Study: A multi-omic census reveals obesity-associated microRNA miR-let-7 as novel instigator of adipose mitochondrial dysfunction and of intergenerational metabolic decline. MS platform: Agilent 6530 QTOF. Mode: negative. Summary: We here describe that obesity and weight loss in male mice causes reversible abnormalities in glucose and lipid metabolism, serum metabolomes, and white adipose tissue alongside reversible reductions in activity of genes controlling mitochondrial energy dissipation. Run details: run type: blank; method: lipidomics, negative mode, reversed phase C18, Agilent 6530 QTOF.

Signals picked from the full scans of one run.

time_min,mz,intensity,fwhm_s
0.13,203.018,9.8e2,3
0.14,423.148,1.1e3,4
0.17,171.098,1.7e3,9
0.17,180.970,1.3e3,13
0.17,197.050,1.1e3,5
0.17,482.154,1.0e3,2
0.18,155.001,1.6e3,6
0.19,401.130,1.6e3,11
0.19,157.121,1.2e3,3
0.19,403.116,1.2e3,8
0.21,358.996,1.6e3,7
0.21,227.197,1.3e3,13
0.21,983.006,1.0e3,8
0.22,335.035,1.0e3,6
0.24,292.025,1.3e3,9
0.24,202.033,1.2e3,6
0.24,403.122,1.0e3,3
0.24,440.998,9.9e2,7
0.24,181.068,1.5e3,9
0.24,305.214,1.2e3,2
0.25,422.140,1.3e3,6
0.26,132.865,1.1e3,6
0.26,249.971,1.1e3,3
0.26,282.251,9.1e2,3
0.27,353.201,1.7e3,4
0.27,423.140,1.1e3,3
0.28,293.176,1.7e3,3
0.28,983.019,1.0e3,2
0.39,956.315,1.0e3,4
0.43,956.304,1.1e3,6
0.56,154.971,9.9e2,26
0.62,249.961,1.1e3,17
0.67,1472.733,1.3e3,11
0.67,1608.707,9.9e2,10
0.76,146.967,1.7e3,5
0.76,250.006,1.4e3,4
0.76,139.003,1.1e3,4
0.77,551.028,9.9e2,4
0.77,242.970,9.3e2,3
0.77,154.999,1.6e3,2
